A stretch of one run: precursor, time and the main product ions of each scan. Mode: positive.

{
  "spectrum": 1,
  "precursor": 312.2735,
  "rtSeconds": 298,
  "peaks": [[93.0550, 7], [105.0327, 28], [107.0877, 7], [125.0915, 14], [133.0961, 6], [145.0844, 6], [149.0570, 100], [164.0766, 8], [198.1530, 6], [211.1694, 7], [231.0002, 7], [233.1476, 8], [236.1657, 8], [247.1710, 9], [254.9739, 8], [259.1753, 7], [260.1268, 6], [263.0755, 6], [267.0081, 7], [277.1674, 6], [279.1757, 7], [279.2201, 7], [283.1640, 7], [294.2816, 23], [306.1515, 7], [310.2037, 5]]
}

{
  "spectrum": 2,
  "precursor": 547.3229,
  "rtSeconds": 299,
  "peaks": [[99.0419, 10], [111.0784, 16], [125.0928, 10], [171.0984, 16], [189.1206, 11], [217.1378, 24], [227.1269, 22], [233.0758, 18], [245.1366, 16], [337.1024, 25], [338.1078, 17], [339.1235, 10], [359.2395, 38], [360.2504, 15], [365.1463, 11], [369.2243, 38], [371.2413, 25], [387.2336, 100], [388.2364, 26], [409.2644, 13], [431.6724, 11], [511.3240, 15], [512.3281, 26], [527.3608, 12], [528.3679, 16], [529.3302, 49], [530.3289, 30], [545.3446, 24]]
}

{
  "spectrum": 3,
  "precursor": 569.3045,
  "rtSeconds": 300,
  "peaks": [[107.0835, 40], [135.0389, 36], [159.1030, 43], [179.0040, 36], [181.1222, 38], [187.1109, 40], [221.1242, 52], [221.1508, 38], [231.1300, 38], [245.0593, 40], [257.2392, 38], [299.1888, 41], [305.1746, 41], [315.2062, 40], [332.1412, 45], [333.1946, 59], [337.0947, 66], [351.1306, 41], [366.1385, 48], [373.1899, 41], [383.2023, 45], [394.7155, 43], [397.2277, 48], [427.2844, 47], [501.3081, 38], [535.3131, 100], [537.3402, 52], [567.3423, 78]]
}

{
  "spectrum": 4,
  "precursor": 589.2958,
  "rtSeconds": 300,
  "peaks": [[125.0958, 6], [153.0876, 8], [171.0989, 10], [189.1103, 5], [213.1107, 29], [227.1251, 63], [228.1275, 13], [231.1189, 5], [243.1600, 5], [245.1363, 11], [262.1122, 6], [335.2174, 5], [383.2047, 51], [384.2105, 9], [397.2192, 18], [398.2223, 5], [401.2144, 100], [402.2149, 17], [403.2191, 5], [415.2322, 60], [416.2368, 16], [535.2852, 9], [553.2994, 55], [554.3034, 18], [555.3023, 9], [571.3109, 53], [572.3120, 21], [573.3190, 7]]
}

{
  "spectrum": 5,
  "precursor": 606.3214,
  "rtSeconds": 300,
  "peaks": [[97.0995, 12], [125.0946, 27], [126.1097, 11], [171.1007, 17], [213.1084, 36], [214.1145, 11], [227.1260, 69], [228.1219, 11], [261.1095, 24], [262.1126, 11], [267.1581, 15], [365.1350, 63], [366.1343, 18], [383.2074, 33], [385.2159, 18], [397.2190, 21], [401.2140, 100], [402.2197, 36], [415.2294, 77], [481.8259, 12], [535.2809, 14], [553.3021, 46], [554.2993, 34], [571.3115, 98], [572.3105, 27], [573.3096, 30], [589.3172, 27], [603.3725, 14]]
}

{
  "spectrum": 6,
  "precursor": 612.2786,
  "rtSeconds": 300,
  "peaks": [[133.0846, 52], [144.0874, 48], [154.0801, 60], [168.1121, 46], [174.0539, 48], [184.0883, 56], [195.1280, 46], [201.0601, 54], [205.0775, 50], [211.1462, 46], [227.1309, 50], [237.1413, 46], [247.0834, 52], [248.0375, 52], [249.0907, 50], [267.1533, 100], [269.0228, 52], [289.8167, 48], [297.1604, 52], [338.1138, 52], [351.2126, 67], [359.2502, 48], [395.1946, 52], [397.2252, 48], [530.2846, 58], [581.3189, 63], [594.5856, 48], [609.3425, 85]]
}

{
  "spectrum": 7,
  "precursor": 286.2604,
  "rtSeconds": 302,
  "peaks": [[93.0723, 8], [95.0836, 6], [103.0710, 7], [113.0527, 7], [115.0016, 7], [151.1134, 6], [151.1477, 7], [157.9666, 9], [165.1582, 10], [180.0644, 8], [207.2070, 8], [208.0406, 6], [208.0722, 7], [217.0340, 7], [220.1351, 7], [224.2276, 6], [235.2073, 12], [238.2505, 11], [242.0962, 6], [250.2530, 7], [251.1597, 8], [251.2039, 7], [251.2561, 11], [262.1445, 6], [268.2606, 100], [269.2655, 32], [270.2032, 8], [270.2592, 14]]
}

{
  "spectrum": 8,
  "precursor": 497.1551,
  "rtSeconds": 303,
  "peaks": [[111.0408, 24], [121.0598, 29], [137.1311, 26], [163.0774, 26], [185.1257, 27], [191.1138, 26], [211.0684, 28], [215.0208, 41], [217.0898, 30], [231.1333, 28], [233.0732, 47], [252.2007, 26], [253.1452, 30], [255.1265, 29], [260.0885, 31], [261.1068, 100], [267.1584, 27], [281.1438, 26], [337.1118, 34], [360.2612, 29], [371.1729, 30], [408.7101, 27], [433.7408, 30], [463.1664, 26], [463.3105, 44], [479.3289, 37], [495.2513, 44], [495.2938, 31]]
}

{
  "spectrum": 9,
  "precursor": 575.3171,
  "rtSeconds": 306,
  "peaks": [[97.0997, 7], [107.0839, 8], [125.0946, 17], [153.0903, 7], [189.1093, 7], [227.1260, 57], [228.1309, 17], [245.1365, 52], [261.1097, 10], [293.2104, 7], [313.1970, 7], [337.1015, 26], [338.1088, 7], [365.1331, 19], [369.2256, 58], [370.2308, 14], [387.2364, 100], [388.2392, 22], [397.2206, 11], [398.2239, 7], [399.2347, 12], [415.2287, 53], [416.2349, 13], [539.3185, 41], [540.3235, 20], [541.3226, 9], [557.3323, 73], [558.3361, 22]]
}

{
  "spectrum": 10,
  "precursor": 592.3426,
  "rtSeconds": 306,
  "peaks": [[107.0843, 24], [157.1257, 9], [171.1002, 17], [189.1099, 15], [227.1250, 53], [239.1510, 8], [245.1341, 27], [251.1251, 12], [313.2013, 10], [337.0973, 10], [369.2259, 34], [370.2369, 22], [387.2356, 73], [388.2451, 22], [397.1647, 9], [397.2219, 22], [399.2320, 15], [415.2300, 54], [416.2274, 21], [456.2904, 10], [537.3423, 17], [539.3148, 42], [540.3278, 36], [555.3499, 16], [557.3289, 100], [558.3366, 16], [559.3375, 19], [575.3422, 29]]
}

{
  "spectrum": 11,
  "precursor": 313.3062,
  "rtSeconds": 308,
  "peaks": [[99.0400, 9], [105.0324, 34], [106.0839, 8], [128.0574, 7], [131.0899, 9], [133.0984, 8], [137.0914, 13], [147.0451, 8], [149.0587, 100], [150.0648, 13], [154.0037, 8], [157.1132, 7], [167.1058, 8], [177.0873, 7], [195.0476, 8], [224.1353, 7], [249.1881, 7], [260.1878, 7], [261.2232, 12], [268.2625, 28], [269.2683, 12], [273.1047, 8], [277.1874, 9], [277.2105, 16], [278.2244, 9], [281.2137, 8], [293.1773, 8], [295.2290, 10]]
}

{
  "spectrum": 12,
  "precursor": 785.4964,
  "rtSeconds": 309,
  "peaks": [[211.2045, 3], [268.2616, 100], [269.2649, 19], [270.2634, 2], [371.3246, 90], [372.3268, 18], [373.3338, 2], [437.1921, 4]]
}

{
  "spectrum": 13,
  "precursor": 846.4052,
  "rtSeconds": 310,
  "peaks": [[107.0828, 6], [119.0840, 50], [120.0862, 7], [133.0605, 2], [135.0786, 19], [136.0792, 4], [139.0468, 3], [166.0640, 2], [251.1158, 2], [281.1370, 5], [295.1142, 3], [397.2031, 3], [415.2083, 100], [416.2133, 22], [417.2150, 4], [430.0387, 2], [432.2361, 34], [433.2383, 7], [437.1914, 60], [438.1947, 4], [453.1744, 3], [654.3166, 2], [733.7825, 2], [843.3578, 3]]
}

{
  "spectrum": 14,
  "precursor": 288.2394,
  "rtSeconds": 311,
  "peaks": [[88.0744, 2], [95.0817, 2], [96.9969, 2], [106.0851, 100], [107.0887, 8], [138.1340, 2], [147.1151, 2], [167.1418, 2], [183.1805, 3], [227.1986, 40], [228.2009, 14], [229.2012, 2], [240.2694, 3], [250.1432, 2], [252.2639, 6], [268.1433, 2], [269.1209, 2], [270.2411, 8], [270.2744, 10], [271.2364, 3], [271.2805, 3], [281.1338, 3], [286.2941, 2]]
}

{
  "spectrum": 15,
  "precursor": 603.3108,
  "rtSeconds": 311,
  "peaks": [[97.1001, 9], [107.0846, 10], [125.0943, 14], [126.0975, 5], [153.0899, 6], [171.1005, 7], [189.1081, 6], [227.1258, 49], [228.1289, 14], [241.1392, 4], [261.1081, 7], [288.2539, 7], [365.1336, 26], [366.1364, 8], [397.2197, 61], [398.2260, 22], [415.2319, 100], [416.2325, 27], [417.2406, 9], [429.2438, 5], [549.3038, 12], [550.3046, 6], [567.3181, 41], [568.3171, 22], [569.3278, 6], [585.3253, 54], [586.3277, 18], [587.3322, 6]]
}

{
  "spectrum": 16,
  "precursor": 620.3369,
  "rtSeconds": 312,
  "peaks": [[97.1009, 10], [125.0952, 19], [153.0896, 10], [171.1057, 8], [173.0935, 7], [189.1123, 8], [227.1257, 67], [228.1256, 7], [245.1366, 12], [288.2486, 8], [327.1817, 7], [335.2160, 9], [337.0986, 15], [365.1291, 13], [397.2196, 40], [398.2189, 12], [401.2124, 8], [415.2322, 100], [416.2314, 34], [417.2368, 8], [430.2571, 8], [567.3160, 69], [568.3187, 12], [585.3262, 48], [586.3260, 23], [587.3270, 11], [603.3351, 10], [604.3301, 11]]
}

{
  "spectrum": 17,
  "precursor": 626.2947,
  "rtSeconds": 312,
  "peaks": [[105.0748, 9], [106.0820, 8], [109.0636, 8], [125.0935, 8], [161.9875, 8], [195.1392, 9], [211.1290, 8], [227.1229, 29], [233.0293, 9], [283.1541, 10], [288.2473, 13], [289.2892, 10], [297.1738, 10], [336.2270, 11], [337.1020, 100], [337.2385, 15], [338.1082, 30], [367.2570, 9], [373.1633, 8], [389.1543, 8], [437.2185, 9], [523.4079, 8], [559.5110, 9], [571.3107, 8], [580.1742, 9], [589.3231, 10], [609.3267, 11], [624.1634, 8]]
}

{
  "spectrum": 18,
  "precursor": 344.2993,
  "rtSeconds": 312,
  "peaks": [[93.0666, 3], [94.0685, 3], [105.0320, 36], [106.0341, 3], [107.0341, 3], [112.0697, 5], [121.0620, 4], [123.1181, 3], [145.0509, 3], [149.0287, 3], [155.1032, 3], [163.0739, 100], [164.0775, 12], [193.1005, 2], [217.0780, 2], [240.2468, 3], [247.1929, 3], [259.1370, 3], [268.1953, 3], [276.2815, 2], [278.2827, 12], [279.2899, 4], [308.2921, 36], [309.2989, 6], [311.1744, 3], [325.2039, 5], [326.3011, 6], [327.3040, 5]]
}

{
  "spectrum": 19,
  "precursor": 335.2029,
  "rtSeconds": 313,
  "peaks": [[105.0310, 37], [107.0857, 35], [141.0632, 40], [149.0571, 76], [150.0638, 100], [157.1257, 31], [179.9950, 32], [189.1263, 34], [202.0340, 31], [252.0870, 35], [253.0602, 32], [260.1718, 31], [264.0084, 40], [270.1786, 39], [280.2424, 26], [281.1737, 39], [281.2437, 31], [289.1843, 31], [295.0595, 45], [298.1960, 35], [315.1818, 37], [319.9648, 31], [332.1608, 21], [333.1569, 31], [333.2063, 32]]
}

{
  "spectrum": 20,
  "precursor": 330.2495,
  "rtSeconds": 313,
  "peaks": [[105.0327, 29], [105.0691, 5], [108.0527, 5], [109.1005, 14], [121.1035, 5], [125.0950, 5], [137.0938, 9], [149.0587, 100], [150.0626, 8], [153.0652, 6], [155.1045, 9], [167.1084, 5], [182.1647, 6], [192.9900, 5], [197.1133, 6], [202.1188, 6], [211.1285, 9], [219.2128, 6], [223.1334, 5], [269.1893, 5], [277.2147, 20], [291.1282, 5], [295.1900, 6], [295.2224, 21], [296.2326, 8], [313.2382, 9], [313.3350, 6], [324.1393, 7]]
}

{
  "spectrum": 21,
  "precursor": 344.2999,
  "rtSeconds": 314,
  "peaks": [[105.0325, 11], [106.0360, 2], [110.0562, 2], [121.1006, 3], [123.1144, 2], [163.0741, 61], [164.0762, 6], [173.0980, 3], [225.2182, 6], [242.2436, 2], [261.1734, 2], [276.2646, 5], [278.2834, 16], [291.2662, 3], [308.2930, 100], [309.2948, 19], [310.2983, 2], [326.3053, 11], [327.3074, 3]]
}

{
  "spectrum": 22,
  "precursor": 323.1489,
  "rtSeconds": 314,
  "peaks": [[94.0396, 23], [103.0508, 21], [105.0677, 52], [108.0879, 21], [115.0504, 33], [130.0449, 23], [131.0474, 26], [133.0647, 40], [151.0707, 43], [159.0755, 22], [161.0533, 46], [165.0867, 23], [171.0767, 22], [176.0791, 88], [177.0878, 46], [189.0926, 34], [194.0727, 22], [195.1781, 22], [216.1095, 22], [229.1243, 28], [239.0680, 22], [259.1698, 23], [263.1465, 22], [292.1415, 22], [308.2930, 48], [321.1093, 100], [321.2061, 46], [321.2397, 23]]
}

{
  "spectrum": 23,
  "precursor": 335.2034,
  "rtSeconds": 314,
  "peaks": [[97.1007, 30], [105.0315, 53], [106.0328, 53], [107.0466, 25], [128.0799, 33], [142.0922, 29], [147.1174, 26], [149.0588, 100], [150.0602, 57], [151.0426, 34], [151.0890, 28], [185.0959, 41], [186.0520, 28], [192.0769, 38], [214.1848, 32], [214.9245, 29], [235.1037, 30], [245.0657, 26], [247.0821, 30], [254.2507, 29], [262.2346, 29], [280.2255, 32], [301.1731, 36], [317.1226, 26], [321.3141, 28], [325.1422, 34], [333.1714, 30], [333.2029, 43]]
}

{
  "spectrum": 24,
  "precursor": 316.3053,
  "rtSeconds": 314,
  "peaks": [[91.0503, 7], [103.0528, 7], [105.0316, 38], [109.1010, 8], [139.0022, 7], [149.0579, 100], [150.0602, 11], [150.9718, 6], [151.0646, 7], [154.9056, 7], [163.0733, 47], [177.0904, 27], [178.0982, 8], [179.1345, 7], [189.1153, 7], [196.0958, 8], [211.0857, 6], [228.1085, 7], [237.1843, 8], [263.1991, 16], [264.1958, 8], [278.0586, 7], [279.2319, 7], [281.2075, 54], [282.2103, 17], [297.1566, 8], [297.2373, 7], [298.9930, 7]]
}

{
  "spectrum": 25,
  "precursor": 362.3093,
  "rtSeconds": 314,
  "peaks": [[91.0522, 3], [96.9773, 3], [102.0502, 3], [105.0330, 40], [106.0365, 8], [141.0585, 3], [149.0238, 3], [149.0966, 3], [161.9875, 3], [163.0736, 100], [164.0773, 18], [169.0130, 3], [180.0964, 4], [187.0105, 3], [209.1490, 3], [214.1237, 4], [214.1615, 3], [235.0854, 3], [237.2153, 4], [247.2054, 3], [321.1056, 7], [327.3148, 3], [342.2997, 5], [344.2246, 3], [344.3079, 3], [347.3152, 3], [357.1658, 3], [360.3029, 4]]
}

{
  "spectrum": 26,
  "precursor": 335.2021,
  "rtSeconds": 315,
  "peaks": [[91.0522, 28], [95.0836, 25], [105.0331, 41], [113.0569, 22], [133.1007, 24], [149.0575, 77], [150.0599, 100], [155.1432, 23], [169.1940, 24], [175.0811, 25], [195.0948, 24], [236.1687, 21], [273.0685, 25], [277.0980, 21], [277.1815, 22], [279.1105, 21], [297.1668, 24], [315.1907, 15], [316.2769, 25], [317.2110, 42], [321.3140, 24], [333.2033, 32]]
}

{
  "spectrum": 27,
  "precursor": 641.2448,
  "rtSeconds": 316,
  "peaks": [[91.0514, 52], [105.0665, 40], [135.1166, 51], [145.0988, 59], [149.0548, 70], [199.1497, 59], [201.0152, 38], [225.0769, 38], [268.1563, 41], [268.2312, 38], [318.1963, 38], [321.0861, 38], [325.1997, 52], [332.1923, 36], [339.2557, 43], [341.1653, 43], [365.1384, 48], [403.2580, 36], [405.3207, 38], [443.2494, 51], [453.2505, 38], [457.2465, 38], [457.3358, 38], [533.3132, 43], [543.3439, 40], [596.1967, 44], [639.2800, 51], [639.3292, 100]]
}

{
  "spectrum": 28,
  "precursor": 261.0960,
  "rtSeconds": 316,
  "peaks": [[99.0796, 70], [105.0647, 100], [109.0969, 78], [113.0569, 89], [123.0807, 89], [124.1173, 78], [124.8915, 78], [149.1282, 70], [161.0854, 74], [175.1522, 81], [189.1646, 85], [199.1703, 81], [207.1498, 85], [225.0381, 74], [225.1878, 96], [227.1605, 56], [243.1828, 100], [244.1423, 70], [252.1375, 78], [255.0503, 74], [259.0762, 74], [259.1679, 67]]
}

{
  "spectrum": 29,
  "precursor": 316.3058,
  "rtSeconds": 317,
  "peaks": [[83.0502, 8], [105.0317, 53], [106.0851, 41], [117.9994, 8], [135.0807, 8], [149.0584, 100], [150.0609, 18], [157.0809, 8], [158.1092, 7], [177.0876, 8], [178.1010, 11], [195.1033, 7], [211.2187, 8], [213.1591, 7], [216.1067, 10], [232.0532, 7], [255.2285, 68], [256.2345, 17], [257.2300, 7], [263.1725, 8], [263.2015, 7], [267.1437, 8], [272.2939, 7], [281.2539, 9], [283.0706, 8], [286.0925, 7], [300.2941, 7], [314.0042, 8]]
}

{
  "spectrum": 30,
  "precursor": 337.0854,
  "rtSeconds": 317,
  "peaks": [[97.0655, 11], [98.9510, 8], [125.0983, 9], [132.9931, 10], [181.0529, 9], [181.1921, 9], [210.0731, 13], [219.0040, 8], [239.2495, 9], [257.1216, 9], [261.1027, 9], [283.0773, 10], [293.1469, 8], [297.0197, 8], [310.1303, 10], [311.7254, 9], [316.2771, 8], [319.7375, 11], [326.6930, 10], [335.2170, 100]]
}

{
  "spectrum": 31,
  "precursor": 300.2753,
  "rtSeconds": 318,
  "peaks": [[105.0354, 4], [109.1011, 3], [137.1353, 6], [139.0328, 4], [147.0717, 4], [151.0378, 4], [165.1277, 3], [173.1138, 4], [177.0885, 5], [177.1207, 4], [197.0660, 5], [199.1676, 4], [220.7492, 4], [222.1190, 5], [231.0548, 3], [240.2346, 4], [246.0535, 4], [248.1192, 4], [252.1313, 4], [252.2691, 9], [253.2718, 6], [257.2470, 10], [258.2495, 9], [264.2669, 10], [265.2699, 4], [282.2766, 100], [283.1208, 4], [283.2789, 23]]
}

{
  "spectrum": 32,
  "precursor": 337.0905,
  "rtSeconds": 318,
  "peaks": [[113.0676, 15], [127.9226, 13], [153.8139, 16], [163.1105, 16], [189.1264, 14], [197.0492, 14], [199.1535, 13], [204.1279, 12], [215.0704, 17], [228.1057, 13], [257.2459, 12], [265.1339, 12], [279.1041, 13], [280.0648, 16], [281.0905, 12], [285.0946, 15], [291.1013, 14], [300.1632, 14], [301.2113, 13], [311.1571, 15], [328.1896, 13], [335.2168, 100]]
}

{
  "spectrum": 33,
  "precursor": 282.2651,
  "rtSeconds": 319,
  "peaks": [[107.0487, 56], [117.0877, 61], [120.0513, 51], [121.1014, 59], [125.1339, 51], [127.1098, 56], [127.1435, 46], [135.1131, 54], [142.0947, 59], [149.0239, 61], [150.0280, 56], [178.9963, 49], [201.1788, 54], [221.1541, 98], [231.1697, 63], [239.1512, 54], [245.1063, 46], [245.2246, 46], [247.2467, 63], [253.2628, 46], [263.0822, 46], [263.2031, 66], [264.2652, 100], [265.1656, 54], [266.2455, 51], [266.2682, 51], [277.0585, 59], [280.1946, 49]]
}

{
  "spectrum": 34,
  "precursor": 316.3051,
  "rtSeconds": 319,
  "peaks": [[97.1026, 6], [105.0331, 31], [106.0395, 5], [106.0840, 4], [107.0466, 4], [113.0590, 4], [116.0551, 5], [135.1176, 5], [138.9975, 5], [139.1101, 5], [149.0582, 100], [150.0608, 24], [165.0254, 5], [169.0466, 5], [169.1268, 5], [174.9917, 5], [177.0912, 7], [183.1374, 9], [193.1558, 5], [223.1631, 6], [233.0748, 5], [234.0592, 5], [245.2257, 8], [249.1002, 6], [263.2293, 4], [280.2158, 5], [291.0264, 5], [314.1802, 5]]
}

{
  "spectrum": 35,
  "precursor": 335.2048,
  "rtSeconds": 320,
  "peaks": [[105.0317, 62], [106.0364, 29], [109.0989, 15], [145.0940, 15], [149.0572, 79], [150.0626, 100], [164.0079, 19], [183.9589, 15], [193.0480, 15], [195.1017, 18], [203.1036, 18], [209.0800, 15], [230.1097, 15], [236.0222, 17], [262.0994, 16], [263.2333, 21], [267.0959, 15], [281.2461, 16], [282.2549, 15], [297.2389, 18], [317.2500, 15], [321.3105, 14], [331.2146, 15], [332.1632, 14], [333.1987, 17], [333.3056, 16]]
}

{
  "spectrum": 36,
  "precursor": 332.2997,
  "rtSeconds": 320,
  "peaks": [[95.0858, 3], [105.0313, 22], [106.0353, 7], [107.0815, 2], [112.0824, 2], [122.0549, 3], [127.0739, 3], [131.0877, 3], [133.0978, 5], [149.0584, 100], [150.0621, 10], [151.0615, 4], [155.1050, 3], [160.9996, 3], [161.1275, 2], [176.9856, 2], [255.1074, 3], [259.2074, 4], [261.2247, 2], [276.1953, 3], [277.2156, 5], [279.2290, 2], [287.0818, 3], [294.0324, 3], [296.2172, 3], [314.1767, 2], [314.3000, 3], [330.1950, 3]]
}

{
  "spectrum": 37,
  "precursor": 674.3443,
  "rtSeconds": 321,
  "peaks": [[105.0327, 41], [106.0331, 6], [107.0822, 8], [149.0574, 45], [150.0634, 13], [163.0732, 100], [164.0775, 14], [209.1146, 8], [249.1286, 6], [308.2967, 7], [315.1205, 16], [316.1193, 7], [325.1996, 7], [334.0866, 6], [337.1006, 21], [340.1938, 6], [343.1529, 41], [343.2103, 8], [344.1541, 14], [353.6913, 6], [360.1765, 8], [361.2335, 9], [362.1883, 8], [362.3235, 39], [365.1336, 63], [469.2427, 6], [640.3538, 6], [648.4001, 6]]
}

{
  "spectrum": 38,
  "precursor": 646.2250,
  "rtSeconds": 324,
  "peaks": [[105.0322, 24], [106.0342, 4], [149.0578, 100], [150.0613, 10], [315.1193, 37], [316.1233, 9], [332.1464, 9], [332.3083, 2], [337.1012, 40], [609.3691, 3]]
}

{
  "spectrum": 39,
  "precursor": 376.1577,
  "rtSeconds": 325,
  "peaks": [[105.0318, 24], [106.0338, 3], [149.0588, 100], [150.0610, 13], [313.2131, 2], [337.1015, 4], [338.1106, 3], [374.2166, 3]]
}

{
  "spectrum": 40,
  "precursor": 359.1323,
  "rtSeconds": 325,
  "peaks": [[105.0318, 32], [105.0647, 2], [106.0370, 7], [121.1014, 2], [149.0589, 39], [150.0607, 5], [163.0736, 100], [164.0771, 14], [169.1734, 2], [189.1099, 2], [197.0464, 3], [209.1520, 2], [246.1474, 2], [271.0323, 2], [278.2146, 2], [297.0437, 4], [301.1215, 3], [315.2032, 2], [342.2983, 2], [349.1148, 2], [357.2624, 2]]
}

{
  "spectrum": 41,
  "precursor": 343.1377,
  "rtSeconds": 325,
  "peaks": [[105.0324, 44], [121.0642, 4], [146.9777, 5], [149.0568, 13], [155.0814, 4], [163.0743, 100], [164.0767, 9], [172.9751, 4], [177.1206, 4], [195.1004, 4], [208.0608, 4], [210.0385, 5], [219.1687, 4], [221.0800, 4], [223.1335, 4], [230.0887, 4], [241.2402, 4], [253.1773, 4], [284.1320, 4], [291.2641, 4], [295.0972, 4], [301.1381, 4], [325.1962, 4], [327.0740, 6], [327.2466, 4], [329.1844, 4], [341.2271, 4], [341.2765, 4]]
}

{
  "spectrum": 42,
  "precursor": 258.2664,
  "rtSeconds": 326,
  "peaks": [[97.0996, 25], [99.0805, 15], [101.0885, 19], [105.0311, 22], [109.1011, 16], [111.0828, 16], [117.0888, 15], [121.0993, 18], [125.0960, 20], [134.0476, 20], [138.1411, 16], [139.1196, 18], [143.1061, 33], [156.1728, 15], [159.1183, 16], [163.0736, 100], [164.0768, 29], [173.1519, 17], [178.1196, 16], [197.9434, 22], [204.1080, 19], [209.1176, 18], [220.1736, 18], [221.2162, 17], [223.0950, 16], [240.2666, 54], [241.2700, 26], [256.2585, 18]]
}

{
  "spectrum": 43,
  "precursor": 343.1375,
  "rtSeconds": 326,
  "peaks": [[105.0097, 4], [105.0332, 31], [106.0355, 6], [107.0373, 3], [123.0785, 3], [125.9715, 3], [135.0531, 3], [159.1158, 3], [163.0738, 100], [164.0740, 11], [165.0766, 5], [205.1176, 3], [207.1729, 3], [209.1579, 3], [217.2012, 3], [221.1098, 3], [225.1815, 3], [231.2151, 3], [263.1984, 4], [282.0848, 4], [285.1551, 3], [291.2371, 3], [300.0806, 4], [340.0950, 3], [340.9388, 3], [341.1628, 3], [341.1922, 3], [341.2600, 7]]
}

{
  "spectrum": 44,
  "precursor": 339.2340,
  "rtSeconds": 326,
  "peaks": [[95.0876, 3], [105.0315, 4], [106.0493, 2], [163.0746, 8], [165.1380, 2], [179.1400, 2], [215.0938, 2], [233.9956, 2], [245.2247, 2], [259.0732, 2], [303.3268, 2], [337.1036, 100], [337.2272, 4]]
}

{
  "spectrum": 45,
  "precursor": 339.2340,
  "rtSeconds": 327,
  "peaks": [[105.0308, 3], [163.0746, 4], [224.1207, 2], [265.1317, 2], [306.2075, 3], [337.1032, 100]]
}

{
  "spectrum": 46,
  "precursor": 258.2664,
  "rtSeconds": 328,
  "peaks": [[105.0277, 29], [107.0816, 28], [118.0945, 26], [123.0476, 24], [129.0855, 31], [146.1257, 32], [147.1151, 24], [157.0958, 24], [163.0725, 100], [168.1432, 32], [171.1002, 45], [191.0039, 28], [195.1699, 27], [197.1860, 31], [201.1336, 24], [203.0300, 37], [203.1714, 26], [204.1477, 35], [221.1481, 26], [223.1365, 28], [224.1682, 24], [229.0705, 33], [230.2456, 26], [240.2712, 41], [243.1941, 24], [256.2716, 22]]
}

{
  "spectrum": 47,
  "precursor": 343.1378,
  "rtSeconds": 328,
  "peaks": [[105.0319, 41], [105.0545, 4], [106.0370, 3], [108.0900, 4], [115.0720, 4], [121.1014, 3], [128.8981, 4], [163.0738, 100], [164.0792, 17], [165.0801, 3], [169.8853, 3], [177.0942, 5], [191.1798, 5], [199.1563, 3], [203.1745, 3], [227.1578, 4], [243.0067, 4], [245.0378, 4], [265.1501, 6], [282.2756, 4], [283.2845, 3], [285.0912, 4], [294.1894, 3], [326.3086, 4], [327.2493, 3], [334.7010, 4], [340.2526, 3], [341.2361, 3]]
}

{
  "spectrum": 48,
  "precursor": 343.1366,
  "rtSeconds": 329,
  "peaks": [[105.0320, 26], [106.0374, 2], [112.9006, 2], [125.0954, 3], [139.1125, 2], [149.0530, 3], [163.0745, 100], [164.0760, 19], [193.1558, 2], [217.1923, 2], [250.1463, 2], [261.1252, 3], [279.0077, 2], [282.2736, 9], [283.2773, 3], [287.1662, 2], [319.0303, 2], [322.3235, 3], [327.0955, 2]]
}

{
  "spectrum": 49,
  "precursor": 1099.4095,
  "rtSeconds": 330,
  "peaks": [[97.0635, 49], [123.0388, 49], [125.0604, 100], [143.0861, 55], [154.0768, 49], [161.1018, 53], [175.1101, 83], [195.1199, 87], [209.1261, 51], [278.1582, 49], [295.1723, 49], [333.1678, 57], [399.2238, 49], [418.2549, 49], [537.2839, 57], [595.3351, 53], [615.5114, 55], [619.2775, 81], [620.2458, 57], [679.2986, 53], [733.3840, 53], [739.3237, 60], [799.3612, 89], [800.3480, 64], [859.3663, 55], [919.3909, 83], [1095.4918, 94], [1096.5062, 60]]
}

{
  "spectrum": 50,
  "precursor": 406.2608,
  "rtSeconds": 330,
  "peaks": [[115.0742, 7], [125.0907, 8], [149.0603, 8], [149.1259, 9], [171.1022, 7], [189.1134, 7], [190.1175, 7], [201.1459, 43], [202.1488, 11], [203.1066, 7], [227.1265, 40], [241.1576, 8], [245.1376, 56], [246.1374, 15], [252.2040, 7], [284.1287, 9], [293.1981, 7], [302.1437, 7], [305.1751, 7], [308.1554, 7], [313.2509, 7], [365.1358, 19], [365.1952, 7], [371.2405, 100], [372.2467, 42], [373.2367, 7], [390.2536, 7], [406.2582, 7]]
}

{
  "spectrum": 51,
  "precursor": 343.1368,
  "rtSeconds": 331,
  "peaks": [[98.0710, 3], [105.0319, 46], [106.0353, 8], [107.0812, 3], [117.0683, 3], [125.0983, 3], [133.0619, 3], [145.1037, 3], [149.1308, 3], [155.0840, 3], [159.1208, 3], [163.0734, 100], [164.0772, 15], [165.0821, 3], [166.1231, 3], [171.0985, 4], [179.1427, 3], [183.1295, 3], [184.9203, 3], [213.0837, 3], [221.1482, 3], [224.0671, 3], [263.2081, 3], [287.1697, 3], [291.1931, 5], [298.1585, 3], [302.1472, 3], [320.1181, 3]]
}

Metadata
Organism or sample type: Homo sapiens
Acquired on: maXis
Study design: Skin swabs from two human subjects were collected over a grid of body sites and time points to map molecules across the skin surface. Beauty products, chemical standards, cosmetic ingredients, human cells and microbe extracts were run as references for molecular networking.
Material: skin swab
Dataset: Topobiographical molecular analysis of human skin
